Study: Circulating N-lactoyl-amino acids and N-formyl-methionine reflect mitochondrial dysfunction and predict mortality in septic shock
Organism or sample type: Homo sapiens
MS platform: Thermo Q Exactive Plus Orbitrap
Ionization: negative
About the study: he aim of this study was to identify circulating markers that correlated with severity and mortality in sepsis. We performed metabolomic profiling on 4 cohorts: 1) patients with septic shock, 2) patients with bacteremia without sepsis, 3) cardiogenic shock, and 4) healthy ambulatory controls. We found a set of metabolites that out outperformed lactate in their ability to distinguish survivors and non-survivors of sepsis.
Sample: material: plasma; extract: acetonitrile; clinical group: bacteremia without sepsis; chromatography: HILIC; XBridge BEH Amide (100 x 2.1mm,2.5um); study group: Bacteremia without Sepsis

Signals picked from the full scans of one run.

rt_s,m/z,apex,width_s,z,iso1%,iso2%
180,152.046,4.0e4,10,-,-,-
181,284.089,3.2e5,12,-,-,-
181,167.035,2.3e5,25,1,9,-
181,149.047,1.9e5,11,-,-,-
181,134.047,1.3e5,19,-,-,-
181,549.234,8.6e4,22,-,-,-
181,640.334,7.8e4,16,1,37,-
181,324.095,4.8e4,10,-,-,-
181,320.065,4.7e4,18,-,-,-
181,94.005,3.6e4,22,-,-,-
181,92.975,3.2e4,12,-,-,-
183,341.110,1.8e5,11,-,-,-
183,317.066,1.2e5,18,-,-,-
183,281.089,5.0e4,8,-,-,-
183,460.147,4.2e4,8,-,-,-
183,552.293,3.7e4,21,-,-,-
183,360.109,3.2e4,8,-,-,-
184,147.066,3.5e5,17,-,-,-
184,177.040,3.0e5,11,-,-,-
184,356.099,9.2e4,8,-,-,-
184,135.056,4.9e4,17,-,-,-
184,148.983,3.2e4,7,-,-,-
185,94.981,7.3e5,15,-,-,-
185,200.033,2.5e5,16,-,-,-
185,274.039,2.0e5,16,1,13,-
185,263.028,1.1e5,10,-,-,-
185,260.054,9.5e4,15,-,-,-
185,168.033,8.7e4,11,-,-,-
185,216.033,5.5e4,12,-,-,-
185,262.033,4.7e4,16,-,-,-
185,102.038,3.7e4,28,-,-,-
186,422.121,3.1e5,5,-,-,-
186,248.166,1.4e5,7,-,-,-
186,145.051,8.3e4,13,-,-,-
186,245.129,5.0e4,6,-,-,-
186,344.208,4.9e4,12,-,-,-
186,137.024,4.9e4,29,-,-,-
186,241.106,4.9e4,7,-,-,-
186,135.012,4.8e4,10,-,-,-
186,156.998,3.6e4,11,-,-,-
186,181.009,3.5e4,7,-,-,-
186,176.983,3.5e4,10,-,-,-
186,136.991,3.3e4,13,-,-,-
188,263.628,7.8e5,10,2,34,-
188,186.056,3.2e5,12,-,-,-
188,236.010,2.6e5,6,-,-,-
188,238.007,8.7e4,4,-,-,-
188,192.990,6.7e4,7,-,-,-
189,506.265,7.5e5,7,1,25,31
189,111.020,3.4e5,6,-,-,-
189,202.072,2.7e5,11,-,-,-
189,124.001,2.5e5,27,-,-,-
189,142.066,1.7e5,12,-,-,-
189,564.224,1.6e5,6,-,-,-
189,135.066,1.2e5,8,-,-,-
189,303.083,1.1e5,11,-,-,-
189,239.009,8.9e4,5,-,-,-
189,522.239,8.3e4,5,-,-,-
189,114.936,3.9e4,10,-,-,-
190,197.808,3.9e5,15,-,-,-
190,195.811,3.4e5,11,-,-,-
190,91.030,2.8e5,37,-,-,-
190,215.014,1.9e5,19,-,-,-
190,199.805,1.8e5,16,-,-,-
190,195.087,1.4e5,8,-,-,-
190,282.047,1.4e5,32,-,-,-
190,119.947,1.1e5,5,-,-,-
190,74.024,8.9e4,27,-,-,-
190,112.040,8.6e4,22,-,-,-
190,566.221,8.4e4,7,-,-,-
190,425.120,7.2e4,9,-,-,-
190,122.025,4.5e4,31,-,-,-
191,269.151,6.3e5,7,1,12,-
191,213.017,5.7e5,19,-,-,-
191,692.376,5.6e5,7,1,38,-
191,507.223,5.4e5,12,-,-,-
191,286.925,5.4e5,6,-,-,-
191,288.922,5.0e5,7,-,-,-
191,250.949,1.9e5,7,-,-,-
191,339.050,1.5e5,8,-,-,-
191,92.026,1.5e5,20,-,-,-
191,204.030,1.2e5,15,-,-,-
191,281.106,1.2e5,5,-,-,-
191,79.957,1.2e5,8,-,-,-
191,201.027,1.1e5,12,-,-,-
191,581.241,9.1e4,8,-,-,-
191,252.946,8.7e4,5,-,-,-
191,169.834,8.7e4,16,-,-,-
191,758.415,8.6e4,6,-,-,-
191,220.065,6.3e4,5,-,-,-
191,152.939,6.2e4,6,-,-,-
191,550.246,5.4e4,7,-,-,-
192,261.007,1.0e6,13,1,11,9
192,136.892,8.5e5,16,-,-,-
192,111.020,6.5e5,6,-,-,-
192,171.008,6.4e5,7,-,-,-
192,208.845,3.3e5,10,-,-,-
192,170.997,3.2e5,12,-,-,-
192,306.057,3.1e5,11,-,-,-
192,280.036,2.1e5,9,-,-,-
192,410.058,2.0e5,13,-,-,-
192,159.030,1.7e5,27,-,-,-
192,482.268,1.5e5,9,-,-,-
192,290.919,1.4e5,7,-,-,-
192,275.036,1.4e5,13,-,-,-
192,371.106,1.3e5,13,-,-,-
192,112.047,1.3e5,10,-,-,-
192,110.025,1.2e5,13,-,-,-
192,503.116,1.2e5,6,-,-,-
192,300.067,1.1e5,13,-,-,-
192,607.349,1.1e5,8,-,-,-
192,342.032,1.1e5,7,-,-,-
192,398.104,1.1e5,13,-,-,-
192,328.664,9.2e4,8,-,-,-
192,763.320,8.8e4,6,-,-,-
192,273.075,8.8e4,7,-,-,-
192,99.020,8.2e4,63,-,-,-
192,136.028,7.7e4,7,-,-,-
192,226.049,7.7e4,12,-,-,-
192,270.044,7.6e4,14,-,-,-
192,327.066,6.0e4,13,-,-,-
192,158.021,5.4e4,12,-,-,-
192,180.012,5.2e4,19,-,-,-
193,311.070,6.2e5,10,1,16,-
193,144.045,3.4e5,8,-,-,-
193,221.030,3.1e5,12,-,-,-
193,245.026,2.2e5,8,-,-,-
193,565.301,2.1e5,10,1,41,-
193,93.010,1.9e5,129,-,-,-
193,243.077,1.7e5,8,-,-,-
193,245.139,1.7e5,13,-,-,-
193,341.073,1.7e5,12,-,-,-
193,333.124,1.6e5,10,-,-,-
193,226.816,1.4e5,7,-,-,-
193,281.114,1.3e5,7,-,-,-
193,137.892,1.3e5,12,-,-,-
193,447.992,1.2e5,6,-,-,-
193,236.056,1.2e5,9,-,-,-
193,178.132,1.2e5,10,-,-,-
193,112.012,1.1e5,8,-,-,-
193,329.152,1.0e5,12,-,-,-
193,344.730,1.0e5,7,-,-,-
193,267.135,1.0e5,13,-,-,-
193,182.032,9.7e4,15,-,-,-
193,271.192,9.2e4,12,-,-,-
193,254.070,8.6e4,15,-,-,-
193,448.631,8.1e4,9,-,-,-
193,110.036,8.0e4,14,-,-,-
193,224.819,8.0e4,10,-,-,-
193,331.116,7.2e4,15,-,-,-
193,140.046,6.7e4,13,-,-,-
193,135.971,6.7e4,24,-,-,-
193,200.056,6.2e4,13,-,-,-
193,282.033,6.0e4,6,-,-,-
193,442.142,5.9e4,13,-,-,-
193,112.896,5.9e4,12,-,-,-
193,765.334,5.1e4,14,-,-,-
195,152.884,7.9e5,10,-,-,-
195,150.887,7.1e5,12,-,-,-
195,80.965,7.1e5,9,-,-,-
195,268.801,6.2e5,10,-,-,-
195,267.109,5.1e5,9,1,12,-
195,210.842,4.9e5,9,-,-,-
195,98.967,4.4e5,10,-,-,-
195,270.798,4.2e5,10,-,-,-
195,567.317,4.1e5,15,-,-,-
195,154.881,3.4e5,9,-,-,-
195,284.775,2.8e5,10,-,-,-
195,282.777,2.0e5,9,-,-,-
195,79.957,1.9e5,9,-,-,-
195,294.993,1.9e5,10,-,-,-
195,286.772,1.8e5,10,-,-,-
195,328.756,1.5e5,10,-,-,-
195,77.277,1.4e5,12,-,-,-
195,272.795,1.3e5,10,-,-,-
195,322.050,1.2e5,8,-,-,-
195,273.057,9.8e4,8,-,-,-
195,342.078,8.9e4,13,-,-,-
195,281.176,8.5e4,12,-,-,-
195,162.023,8.3e4,14,-,-,-
195,342.733,8.0e4,10,-,-,-
195,283.192,8.0e4,14,-,-,-
195,302.065,7.9e4,9,-,-,-
195,247.022,7.8e4,7,-,-,-
195,228.813,7.6e4,9,-,-,-
195,149.987,7.4e4,11,-,-,-
195,207.087,6.4e4,9,-,-,-
195,361.151,6.3e4,14,-,-,-
195,208.061,6.3e4,15,-,-,-
195,330.092,6.1e4,15,-,-,-
195,107.050,5.3e4,31,-,-,-
195,200.986,5.1e4,18,-,-,-
196,263.063,8.2e5,12,-,-,-
196,160.842,5.7e5,28,-,-,-
196,108.902,5.6e5,14,-,-,-
196,162.839,5.4e5,28,-,-,-
196,113.049,4.1e5,9,-,-,-
196,266.804,3.8e5,10,-,-,-
196,255.135,3.7e5,15,-,-,-
196,217.027,3.7e5,10,-,-,-
